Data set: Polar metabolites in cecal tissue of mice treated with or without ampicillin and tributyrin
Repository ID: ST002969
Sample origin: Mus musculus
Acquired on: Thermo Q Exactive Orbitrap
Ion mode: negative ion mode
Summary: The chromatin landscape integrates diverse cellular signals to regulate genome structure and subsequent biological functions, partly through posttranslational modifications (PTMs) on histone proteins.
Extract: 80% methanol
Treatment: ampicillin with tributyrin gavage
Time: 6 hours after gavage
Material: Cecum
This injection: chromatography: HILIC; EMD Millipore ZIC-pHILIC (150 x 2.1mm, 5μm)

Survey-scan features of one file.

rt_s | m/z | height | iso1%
120 | 249.150 | 5.0e4 | -
121 | 479.284 | 4.1e5 | -
121 | 827.477 | 2.5e5 | -
121 | 631.546 | 2.0e5 | 53
121 | 451.452 | 9.2e4 | -
122 | 315.137 | 3.2e5 | 16
122 | 165.041 | 3.1e5 | -
122 | 123.056 | 1.4e5 | -
122 | 294.183 | 1.3e5 | -
122 | 313.079 | 1.1e5 | -
122 | 91.022 | 1.1e5 | -
122 | 128.072 | 4.8e4 | -
122 | 591.340 | 4.3e5 | -
122 | 577.324 | 3.4e5 | -
122 | 531.303 | 1.7e5 | -
122 | 585.329 | 1.6e5 | 43
122 | 505.300 | 1.6e5 | -
122 | 439.273 | 1.3e5 | -
122 | 679.409 | 1.2e5 | -
122 | 662.509 | 1.1e5 | -
122 | 714.274 | 1.1e5 | -
124 | 132.057 | 3.0e5 | -
124 | 256.068 | 2.1e5 | -
124 | 307.195 | 1.9e5 | -
124 | 337.205 | 1.7e5 | -
124 | 133.052 | 1.6e5 | -
124 | 299.109 | 6.8e4 | -
124 | 67.030 | 4.9e4 | -
124 | 529.463 | 3.4e5 | 34
124 | 727.445 | 2.6e5 | -
124 | 777.480 | 2.5e5 | -
124 | 637.505 | 2.5e5 | -
124 | 485.280 | 1.8e5 | -
124 | 563.308 | 1.6e5 | -
124 | 763.465 | 1.3e5 | -
124 | 511.309 | 1.3e5 | -
124 | 833.439 | 1.2e5 | -
124 | 529.305 | 1.2e5 | -
124 | 639.521 | 9.5e4 | -
124 | 447.064 | 7.9e4 | -
126 | 353.200 | 2.5e5 | -
126 | 197.027 | 1.5e5 | -
126 | 96.960 | 1.5e5 | -
126 | 251.132 | 1.4e5 | -
126 | 381.232 | 1.2e5 | -
126 | 170.997 | 1.1e5 | -
126 | 397.226 | 1.1e5 | -
126 | 237.117 | 1.0e5 | -
126 | 441.253 | 3.8e5 | -
126 | 443.247 | 3.3e5 | -
126 | 663.521 | 3.1e5 | 43
126 | 661.505 | 2.8e5 | -
126 | 483.316 | 2.8e5 | -
126 | 444.316 | 2.5e5 | -
126 | 472.347 | 2.1e5 | -
126 | 671.418 | 2.0e5 | -
126 | 665.537 | 1.9e5 | -
126 | 581.369 | 1.8e5 | -
126 | 497.332 | 1.6e5 | -
126 | 667.388 | 1.5e5 | -
126 | 695.513 | 1.5e5 | -
126 | 459.327 | 1.3e5 | -
126 | 469.284 | 1.3e5 | -
126 | 811.626 | 8.9e4 | -
127 | 337.184 | 4.0e5 | -
127 | 390.269 | 3.8e5 | -
127 | 321.174 | 3.4e5 | -
127 | 303.200 | 3.2e5 | -
127 | 335.190 | 2.9e5 | -
127 | 209.085 | 2.8e5 | -
127 | 353.216 | 2.8e5 | -
127 | 79.957 | 2.7e5 | -
127 | 363.018 | 2.5e5 | -
127 | 410.237 | 2.3e5 | -
127 | 79.956 | 1.7e5 | -
127 | 323.190 | 1.2e5 | -
128 | 446.331 | 4.4e5 | -
128 | 457.226 | 4.0e5 | -
128 | 497.294 | 3.2e5 | -
128 | 474.363 | 2.9e5 | -
128 | 569.171 | 2.6e5 | -
128 | 513.289 | 2.4e5 | -
128 | 511.273 | 2.2e5 | -
128 | 495.279 | 2.2e5 | -
128 | 683.494 | 2.2e5 | -
128 | 669.605 | 2.1e5 | -
128 | 669.477 | 2.1e5 | -
128 | 525.326 | 1.7e5 | -
128 | 543.321 | 1.7e5 | -
128 | 753.507 | 1.6e5 | -
128 | 488.342 | 1.6e5 | -
128 | 445.318 | 1.6e5 | -
128 | 460.310 | 1.5e5 | -
128 | 536.505 | 1.5e5 | -
128 | 682.410 | 1.5e5 | -
129 | 307.264 | 4.5e5 | 31
129 | 281.121 | 3.7e5 | -
129 | 413.197 | 2.8e5 | -
129 | 309.280 | 2.7e5 | -
129 | 431.338 | 2.6e5 | -
129 | 418.317 | 2.3e5 | -
129 | 347.023 | 2.2e5 | -
129 | 233.155 | 1.5e5 | -
129 | 355.264 | 9.4e4 | -
129 | 114.936 | 7.9e4 | -
129 | 381.338 | 7.7e4 | -
129 | 633.511 | 4.7e5 | 44
129 | 731.524 | 4.5e5 | 35
129 | 733.503 | 4.2e5 | -
129 | 499.310 | 4.0e5 | 27
129 | 671.144 | 3.9e5 | -
129 | 759.519 | 3.5e5 | -
129 | 499.364 | 3.3e5 | -
129 | 591.262 | 3.3e5 | -
129 | 685.541 | 3.2e5 | -
129 | 656.501 | 3.1e5 | -
129 | 686.543 | 3.1e5 | -
129 | 673.481 | 2.9e5 | -
129 | 587.347 | 2.6e5 | -
129 | 580.268 | 2.2e5 | -
129 | 532.269 | 2.2e5 | -
129 | 463.112 | 2.0e5 | -
129 | 505.317 | 1.7e5 | -
129 | 470.331 | 1.6e5 | -
129 | 562.356 | 1.5e5 | -
129 | 655.553 | 1.3e5 | -
131 | 354.247 | 4.7e5 | -
131 | 417.286 | 4.4e5 | 20
131 | 251.096 | 3.8e5 | -
131 | 357.302 | 2.8e5 | -
131 | 244.101 | 2.2e5 | -
131 | 249.153 | 2.1e5 | -
131 | 371.280 | 2.0e5 | -
131 | 393.241 | 2.0e5 | -
131 | 332.239 | 1.9e5 | -
131 | 373.296 | 1.8e5 | -
131 | 321.211 | 1.6e5 | -
131 | 239.129 | 1.5e5 | -
131 | 205.160 | 1.5e5 | -
131 | 71.014 | 1.3e5 | -
131 | 269.131 | 1.2e5 | -
131 | 242.176 | 1.1e5 | -
131 | 67.176 | 9.8e4 | -
131 | 351.221 | 7.3e4 | -
131 | 520.305 | 4.6e5 | -
131 | 671.466 | 4.6e5 | -
131 | 814.537 | 4.6e5 | 50
131 | 588.368 | 4.6e5 | -
131 | 557.458 | 4.3e5 | 57
131 | 616.400 | 4.2e5 | -
131 | 657.511 | 3.8e5 | -
131 | 627.154 | 3.7e5 | -
131 | 520.341 | 3.6e5 | -
131 | 780.554 | 3.5e5 | -
131 | 566.289 | 3.4e5 | -
131 | 617.405 | 3.2e5 | -
131 | 538.352 | 2.8e5 | -
131 | 572.373 | 2.7e5 | -
131 | 502.294 | 2.6e5 | -
131 | 561.489 | 2.5e5 | -
131 | 656.394 | 2.4e5 | -
131 | 779.543 | 2.3e5 | -
131 | 603.390 | 2.3e5 | -
131 | 475.327 | 1.9e5 | -
131 | 538.321 | 1.1e5 | -
133 | 389.291 | 2.5e5 | -
133 | 401.291 | 1.2e5 | -
133 | 91.040 | 1.1e5 | -
133 | 61.008 | 9.1e4 | -
133 | 76.659 | 8.7e4 | -
133 | 508.306 | 4.3e5 | 34
133 | 756.555 | 3.7e5 | -
133 | 479.161 | 3.4e5 | -
133 | 583.495 | 3.4e5 | -
133 | 447.297 | 3.3e5 | -
133 | 560.336 | 3.0e5 | -
133 | 669.439 | 2.7e5 | -
133 | 518.289 | 2.7e5 | -
133 | 614.383 | 2.4e5 | -
133 | 654.486 | 2.4e5 | -
133 | 837.585 | 2.2e5 | -
133 | 522.323 | 1.6e5 | -
134 | 419.302 | 4.1e5 | 34
134 | 223.028 | 3.8e5 | -
134 | 170.021 | 3.7e5 | -
134 | 300.200 | 2.0e5 | -
134 | 240.059 | 2.0e5 | -
134 | 267.233 | 1.8e5 | -
134 | 431.184 | 1.5e5 | -
134 | 258.242 | 8.9e4 | -
134 | 247.170 | 5.8e4 | -
135 | 557.479 | 4.7e5 | 43
135 | 510.320 | 3.7e5 | -
135 | 706.483 | 3.7e5 | -
135 | 449.151 | 3.2e5 | -
135 | 812.521 | 2.9e5 | -
135 | 834.566 | 2.8e5 | -
135 | 686.513 | 2.6e5 | -
135 | 752.523 | 2.5e5 | -
135 | 450.269 | 2.2e5 | -
135 | 729.529 | 2.0e5 | -
135 | 758.512 | 2.0e5 | -
135 | 599.526 | 1.9e5 | -
135 | 478.258 | 1.9e5 | -
135 | 809.554 | 1.6e5 | -
135 | 571.495 | 1.5e5 | -
136 | 251.201 | 1.8e5 | -
136 | 235.170 | 1.7e5 | -
136 | 267.197 | 1.7e5 | -
136 | 286.185 | 1.4e5 | -
136 | 319.228 | 1.1e5 | -
136 | 98.025 | 1.0e5 | -
136 | 211.134 | 9.0e4 | -
136 | 114.936 | 8.4e4 | -
136 | 249.186 | 8.0e4 | -
136 | 812.581 | 4.7e5 | -
136 | 836.582 | 4.0e5 | -
136 | 734.477 | 3.1e5 | -
136 | 688.492 | 2.6e5 | -
136 | 712.529 | 2.4e5 | -
138 | 293.212 | 1.9e5 | -
138 | 391.271 | 1.3e5 | -
138 | 61.008 | 9.4e4 | -
138 | 399.275 | 5.6e4 | -
138 | 782.534 | 3.0e5 | -
138 | 814.597 | 2.9e5 | -
138 | 780.519 | 1.9e5 | -
138 | 686.478 | 1.5e5 | -
138 | 759.574 | 1.0e5 | -
140 | 223.170 | 4.4e5 | 14
140 | 225.186 | 3.2e5 | -
140 | 269.139 | 2.9e5 | -
140 | 213.186 | 1.4e5 | -
140 | 243.196 | 1.4e5 | -
140 | 300.263 | 1.1e5 | -
140 | 277.181 | 6.2e4 | -
140 | 122.000 | 5.3e4 | -
140 | 137.083 | 5.0e4 | -
140 | 816.577 | 4.2e5 | 61
140 | 698.487 | 2.5e5 | -
140 | 808.550 | 2.1e5 | -
140 | 813.586 | 2.1e5 | -
140 | 874.560 | 2.0e5 | -
140 | 849.548 | 1.4e5 | -
140 | 754.504 | 8.5e4 | -
141 | 241.181 | 4.3e5 | 15
141 | 193.090 | 2.9e5 | -
141 | 257.176 | 1.2e5 | -
141 | 95.025 | 1.1e5 | -
141 | 221.155 | 8.9e4 | -
141 | 148.052 | 8.6e4 | -
141 | 93.009 | 6.7e4 | -
142 | 511.305 | 4.0e5 | 34
142 | 786.566 | 3.4e5 | 48
142 | 503.265 | 2.3e5 | -
142 | 557.290 | 1.9e5 | -
142 | 858.619 | 1.8e5 | -
142 | 533.289 | 1.2e5 | -
142 | 781.559 | 9.0e4 | -
143 | 697.479 | 4.3e5 | -
143 | 531.273 | 3.9e5 | 39
143 | 790.598 | 2.9e5 | 48
143 | 848.546 | 2.5e5 | -
143 | 471.333 | 2.0e5 | 41
143 | 673.478 | 1.9e5 | -
143 | 840.575 | 1.7e5 | -
143 | 730.538 | 1.1e5 | -
143 | 529.258 | 1.1e5 | -
143 | 726.513 | 1.0e5 | -
143 | 872.539 | 1.0e5 | -
143 | 584.327 | 9.5e4 | -
143 | 479.264 | 9.4e4 | -
143 | 513.289 | 5.2e4 | -
145 | 197.155 | 1.3e5 | -
145 | 61.008 | 1.0e5 | -
145 | 237.150 | 8.2e4 | -
145 | 226.181 | 7.1e4 | -
145 | 273.135 | 5.3e4 | -
145 | 814.558 | 2.3e5 | -
145 | 869.559 | 2.2e5 | -
145 | 672.469 | 1.9e5 | -
145 | 457.281 | 7.1e4 | -
147 | 311.223 | 3.8e5 | 20
147 | 185.155 | 2.9e5 | 12
147 | 195.139 | 2.3e5 | 16
147 | 72.986 | 1.6e5 | -
147 | 99.045 | 9.3e4 | -
147 | 249.149 | 8.7e4 | -
147 | 778.558 | 3.5e5 | -
147 | 699.493 | 2.6e5 | -
147 | 871.534 | 2.0e5 | -
147 | 695.465 | 1.5e5 | -
147 | 607.386 | 1.0e5 | -
147 | 442.190 | 8.5e4 | -
147 | 873.547 | 7.9e4 | -
147 | 817.616 | 7.3e4 | -
147 | 592.364 | 6.7e4 | -
147 | 465.287 | 4.6e4 | -
149 | 215.165 | 4.2e5 | 11
149 | 244.138 | 9.0e4 | -
149 | 524.278 | 1.9e5 | -
149 | 864.575 | 1.3e5 | 47
149 | 478.294 | 1.2e5 | -
149 | 481.258 | 8.3e4 | -
149 | 505.258 | 7.2e4 | -
149 | 794.542 | 6.5e4 | -
149 | 869.517 | 6.2e4 | -
150 | 213.150 | 4.6e5 | 15
150 | 66.010 | 1.6e5 | -
150 | 131.036 | 1.5e5 | -
150 | 193.123 | 7.0e4 | -
150 | 272.231 | 5.6e4 | -
150 | 247.135 | 5.0e4 | -
150 | 79.030 | 4.8e4 | -
150 | 97.005 | 4.6e4 | -
151 | 808.513 | 4.5e5 | 41
151 | 832.511 | 4.3e5 | -
151 | 831.505 | 3.9e5 | -
151 | 515.305 | 2.4e5 | -
151 | 783.502 | 6.9e4 | -
151 | 730.479 | 5.2e4 | -
152 | 256.101 | 1.7e5 | 19
152 | 273.182 | 1.2e5 | -
152 | 61.008 | 1.0e5 | -
152 | 236.078 | 7.3e4 | -
152 | 211.134 | 7.2e4 | -
152 | 207.070 | 4.9e4 | -
152 | 288.128 | 4.8e4 | -
152 | 806.501 | 2.2e5 | -
152 | 593.370 | 1.9e5 | -
152 | 495.279 | 1.5e5 | -
152 | 758.499 | 1.2e5 | -
152 | 710.426 | 6.0e4 | -
152 | 552.336 | 5.5e4 | -
152 | 480.309 | 4.7e4 | -
154 | 253.145 | 2.4e5 | 14
154 | 227.177 | 1.3e5 | 13
154 | 313.238 | 1.2e5 | 20
154 | 387.025 | 8.7e4 | -
154 | 249.032 | 7.0e4 | -
154 | 476.278 | 3.8e5 | 21
154 | 784.514 | 2.8e5 | 53
154 | 847.536 | 1.3e5 | -
154 | 805.489 | 7.5e4 | -
156 | 169.123 | 2.3e5 | -
156 | 349.002 | 1.8e5 | 12
156 | 173.118 | 1.6e5 | -
156 | 59.014 | 1.6e5 | -
156 | 93.009 | 1.0e5 | -
156 | 315.254 | 9.1e4 | -
156 | 191.058 | 5.2e4 | -
156 | 298.148 | 5.0e4 | -
156 | 760.515 | 3.4e5 | 44
156 | 807.503 | 3.0e5 | -
156 | 855.658 | 2.0e5 | -
156 | 694.431 | 2.0e5 | 34
156 | 552.300 | 1.6e5 | -
156 | 779.566 | 1.4e5 | -
156 | 782.500 | 9.5e4 | -
156 | 819.516 | 8.8e4 | -
156 | 853.643 | 8.0e4 | -
156 | 759.502 | 5.9e4 | -
156 | 453.282 | 5.8e4 | -
156 | 676.456 | 5.4e4 | -
158 | 209.095 | 9.5e4 | -
158 | 114.936 | 8.7e4 | -
158 | 111.009 | 4.3e4 | -
158 | 648.425 | 1.5e5 | -
158 | 637.396 | 1.2e5 | -
158 | 857.674 | 1.0e5 | -
158 | 726.457 | 8.1e4 | 46
158 | 639.411 | 7.9e4 | -
158 | 871.655 | 6.6e4 | 61
158 | 842.590 | 6.5e4 | 41
158 | 827.629 | 4.6e4 | -
158 | 445.296 | 4.5e4 | -
159 | 199.043 | 1.9e5 | -
159 | 202.054 | 9.8e4 | -
159 | 135.045 | 8.0e4 | -
159 | 240.994 | 7.7e4 | -
159 | 167.108 | 5.9e4 | -
160 | 575.359 | 2.6e5 | -
160 | 495.262 | 1.4e5 | -
160 | 642.487 | 1.2e5 | 63
160 | 801.612 | 7.5e4 | -
160 | 475.307 | 6.4e4 | -
160 | 675.485 | 4.4e4 | -
161 | 121.052 | 4.7e5 | -
161 | 118.041 | 4.2e5 | -
161 | 131.036 | 4.0e5 | -
161 | 68.014 | 3.9e5 | -
161 | 157.052 | 3.8e5 | -
161 | 82.030 | 3.8e5 | -
161 | 147.068 | 3.7e5 | -
161 | 136.052 | 3.3e5 | -
161 | 171.068 | 3.2e5 | -
161 | 159.068 | 3.1e5 | -
161 | 123.056 | 2.9e5 | -
161 | 150.067 | 2.9e5 | -
161 | 96.057 | 2.9e5 | -
